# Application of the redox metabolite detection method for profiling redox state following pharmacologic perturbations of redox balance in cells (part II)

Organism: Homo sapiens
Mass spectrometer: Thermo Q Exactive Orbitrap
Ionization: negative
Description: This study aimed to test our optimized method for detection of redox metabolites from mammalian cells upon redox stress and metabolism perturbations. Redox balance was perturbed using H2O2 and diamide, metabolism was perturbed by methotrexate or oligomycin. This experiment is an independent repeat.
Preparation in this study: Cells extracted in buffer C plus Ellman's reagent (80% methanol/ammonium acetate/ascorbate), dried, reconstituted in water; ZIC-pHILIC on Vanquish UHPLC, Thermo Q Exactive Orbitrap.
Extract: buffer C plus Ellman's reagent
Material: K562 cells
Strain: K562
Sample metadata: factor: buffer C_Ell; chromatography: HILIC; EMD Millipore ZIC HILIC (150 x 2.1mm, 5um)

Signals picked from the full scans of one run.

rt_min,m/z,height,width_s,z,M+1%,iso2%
6.15,214.120,4.9e5,19,-,-,-
6.15,102.020,3.4e5,24,-,-,-
6.15,401.058,2.8e5,20,-,-,-
6.15,354.108,2.3e5,15,1,21,-
6.15,144.002,2.2e5,26,1,14,-
6.15,163.025,2.1e5,37,-,-,-
6.15,194.991,1.5e5,24,-,-,-
6.15,116.051,1.3e5,22,-,-,-
6.15,355.053,1.2e5,29,-,-,-
6.15,369.008,1.1e5,15,-,-,-
6.15,100.041,9.8e4,17,-,-,-
6.15,290.945,9.7e4,15,-,-,-
6.15,127.004,8.2e4,30,-,-,-
6.15,204.080,7.3e4,15,-,-,-
6.15,143.072,6.6e4,30,-,-,-
6.15,118.015,6.2e4,19,-,-,-
6.17,321.047,9.8e4,19,-,-,-
6.18,112.988,8.4e5,6,-,-,-
6.18,128.030,1.6e5,9,-,-,-
6.18,250.034,1.2e5,19,-,-,-
6.18,567.973,1.2e5,23,1,43,-
6.18,128.031,9.6e4,9,-,-,-
6.18,384.098,8.6e4,12,-,-,-
6.18,131.024,7.2e4,24,-,-,-
6.18,550.106,7.2e4,12,1,30,-
6.18,174.041,6.4e4,13,-,-,-
6.18,320.082,6.3e4,5,-,-,-
6.18,288.061,6.1e4,13,-,-,-
6.22,324.034,3.4e5,16,-,-,-
6.22,89.027,9.8e4,9,-,-,-
6.22,239.078,9.3e4,22,-,-,-
6.22,187.098,7.4e4,13,-,-,-
6.22,154.015,7.3e4,26,-,-,-
6.22,405.030,6.9e4,15,-,-,-
6.22,254.002,6.4e4,12,-,-,-
6.22,254.028,6.4e4,10,-,-,-
6.26,342.097,5.0e5,15,2,39,-
6.26,253.032,2.9e5,15,1,11,-
6.26,280.044,1.9e5,19,1,11,-
6.26,183.987,1.8e5,15,-,-,-
6.26,272.026,1.4e5,16,-,-,-
6.26,234.034,1.1e5,24,-,-,-
6.26,352.214,9.2e4,35,1,30,-
6.26,264.013,7.1e4,17,-,-,-
6.26,289.102,7.0e4,15,-,-,-
6.26,505.133,6.0e4,11,-,-,-
6.28,475.059,7.6e4,16,-,-,-
6.29,685.205,5.4e5,16,1,33,-
6.29,146.966,3.3e5,11,-,-,-
6.29,525.119,1.6e5,13,1,24,-
6.29,213.997,8.3e4,15,-,-,-
6.29,394.945,8.0e4,7,-,-,-
6.29,190.010,7.9e4,15,-,-,-
6.33,333.092,4.8e5,11,1,17,6
6.33,270.102,1.6e5,21,-,-,-
6.33,115.040,1.4e5,45,-,-,-
6.33,273.076,9.0e4,7,-,-,-
6.33,501.925,8.9e4,13,-,-,-
6.33,116.035,6.4e4,22,-,-,-
6.33,396.088,6.1e4,7,-,-,-
6.35,411.128,8.7e4,9,-,-,-
6.36,213.013,6.7e5,24,-,-,-
6.36,364.038,1.8e5,10,-,-,-
6.36,409.111,1.4e5,5,-,-,-
6.36,342.045,9.5e4,21,-,-,-
6.36,268.044,9.0e4,17,-,-,-
6.36,301.042,9.0e4,9,-,-,-
6.36,471.951,7.6e4,4,-,-,-
6.40,537.998,3.9e5,5,1,9,-
6.40,430.085,3.0e5,7,1,13,-
6.40,424.069,2.6e5,5,-,-,-
6.40,193.024,1.7e5,9,-,-,-
6.40,531.980,1.5e5,6,-,-,-
6.40,323.062,1.2e5,5,-,-,-
6.40,265.148,1.1e5,8,-,-,-
6.40,687.207,9.9e4,15,-,-,-
6.40,392.036,9.7e4,10,-,-,-
6.40,269.249,9.2e4,8,-,-,-
6.40,309.101,8.8e4,6,-,-,-
6.40,379.016,7.2e4,11,-,-,-
6.40,322.115,7.0e4,4,-,-,-
6.40,342.146,6.3e4,8,-,-,-
6.40,577.083,5.9e4,9,-,-,-
6.40,560.992,5.8e4,8,-,-,-
6.42,319.079,9.5e5,6,1,20,-
6.42,408.106,2.6e5,10,-,-,-
6.42,408.091,1.3e5,8,-,-,-
6.44,373.018,8.6e5,6,1,12,-
6.44,378.988,8.6e5,6,1,12,-
6.44,774.959,7.6e5,11,1,31,14
6.44,555.004,6.5e5,6,1,38,-
6.44,111.020,5.0e5,6,-,-,-
6.44,782.950,4.4e5,11,1,48,-
6.44,229.959,4.2e5,6,-,-,-
6.44,227.961,4.2e5,6,-,-,-
6.44,557.020,3.9e5,6,1,39,-
6.44,442.969,3.9e5,6,-,-,-
6.44,291.008,3.9e5,6,-,-,-
6.44,142.015,3.8e5,9,-,-,-
6.44,339.124,3.6e5,6,-,-,-
6.44,91.249,2.9e5,11,-,-,-
6.44,229.977,2.8e5,10,-,-,-
6.44,368.983,2.4e5,7,-,-,-
6.44,177.041,2.4e5,43,-,-,-
6.44,240.013,2.4e5,9,-,-,-
6.44,342.984,2.3e5,7,-,-,-
6.44,295.034,2.1e5,8,-,-,-
6.44,122.007,1.6e5,11,-,-,-
6.44,579.001,1.6e5,13,-,-,-
6.44,176.057,1.5e5,9,-,-,-
6.44,586.994,1.5e5,11,-,-,-
6.44,359.002,1.5e5,4,-,-,-
6.44,584.978,1.5e5,8,1,11,-
6.44,462.969,1.4e5,4,-,-,-
6.44,517.212,1.4e5,6,-,-,-
6.44,804.932,1.4e5,11,-,-,-
6.44,575.030,1.3e5,6,-,-,-
6.44,328.049,1.2e5,6,-,-,-
6.44,426.969,1.1e5,7,-,-,-
6.44,317.045,9.7e4,4,-,-,-
6.44,248.021,9.5e4,10,-,-,-
6.44,103.040,8.5e4,13,-,-,-
6.46,452.097,3.6e5,7,-,-,-
6.46,595.976,2.5e5,7,1,26,-
6.46,565.005,1.8e5,9,-,-,-
6.46,244.008,1.3e5,5,-,-,-
6.47,239.060,7.9e5,9,1,7,-
6.47,181.992,4.7e5,11,-,-,-
6.47,121.051,4.5e5,19,-,-,-
6.47,123.015,4.2e5,9,-,-,-
6.47,292.011,4.1e5,6,-,-,-
6.47,381.031,3.0e5,10,-,-,-
6.47,323.037,2.7e5,5,-,-,-
6.47,364.961,2.7e5,9,-,-,-
6.47,576.080,2.6e5,7,-,-,-
6.47,187.073,2.4e5,11,-,-,-
6.47,464.917,2.1e5,6,-,-,-
6.47,389.012,2.1e5,7,-,-,-
6.47,351.960,1.8e5,5,-,-,-
6.47,406.994,1.7e5,5,-,-,-
6.47,390.037,1.4e5,11,-,-,-
6.47,425.004,1.2e5,10,-,-,-
6.47,422.005,1.2e5,5,-,-,-
6.47,417.007,1.1e5,6,-,-,-
6.47,250.145,1.1e5,5,-,-,-
6.47,277.944,9.7e4,6,-,-,-
6.47,283.069,9.7e4,12,-,-,-
6.47,298.157,9.5e4,11,-,-,-
6.47,295.025,8.9e4,10,-,-,-
6.47,255.990,8.5e4,6,-,-,-
6.47,521.008,8.2e4,5,-,-,-
6.47,557.986,7.8e4,5,-,-,-
6.49,391.033,4.5e5,14,-,-,-
6.49,347.037,1.4e5,6,-,-,-
6.51,166.054,9.0e5,11,-,-,-
6.51,136.040,8.5e5,9,-,-,-
6.51,144.030,5.5e5,9,-,-,-
6.51,449.970,3.4e5,6,-,-,-
6.51,471.951,3.0e5,6,1,21,-
6.51,336.058,2.3e5,11,-,-,-
6.51,122.991,2.0e5,17,-,-,-
6.51,273.077,1.5e5,9,-,-,-
6.51,110.991,1.2e5,30,-,-,-
6.51,297.991,9.8e4,3,-,-,-
6.51,350.994,7.5e4,11,-,-,-
6.51,576.985,7.3e4,14,-,-,-
6.51,409.044,6.8e4,25,-,-,-
6.51,417.572,6.1e4,5,-,-,-
6.51,580.004,6.1e4,6,-,-,-
6.51,402.947,5.8e4,12,-,-,-
6.53,556.930,6.5e4,4,-,-,-
6.54,146.966,5.2e5,7,-,-,-
6.54,253.032,2.7e5,8,-,-,-
6.54,213.997,9.8e4,9,-,-,-
6.54,234.995,9.3e4,6,-,-,-
6.54,202.120,8.2e4,9,-,-,-
6.54,394.993,7.6e4,13,-,-,-
6.54,141.092,7.1e4,11,-,-,-
6.54,600.983,5.8e4,10,-,-,-
6.56,231.024,9.7e4,5,-,-,-
6.56,272.026,7.7e4,8,-,-,-
6.58,91.022,7.4e5,13,-,-,-
6.58,203.020,3.5e5,11,-,-,-
6.58,116.035,2.1e5,13,-,-,-
6.58,183.987,1.6e5,9,-,-,-
6.58,98.025,1.1e5,17,-,-,-
6.58,168.013,9.3e4,50,-,-,-
6.58,279.233,7.2e4,61,-,-,-
6.58,335.063,6.8e4,15,-,-,-
6.60,256.094,9.7e4,10,-,-,-
6.60,368.030,7.5e4,10,-,-,-
6.60,336.021,5.7e4,51,-,-,-
6.62,338.074,3.1e5,9,1,12,-
6.62,137.036,2.5e5,13,-,-,-
6.62,163.062,1.9e5,30,-,-,-
6.62,324.034,1.3e5,22,-,-,-
6.62,176.003,1.1e5,13,-,-,-
6.62,144.111,7.3e4,87,-,-,-
6.62,199.098,7.2e4,17,-,-,-
6.62,203.104,7.0e4,11,-,-,-
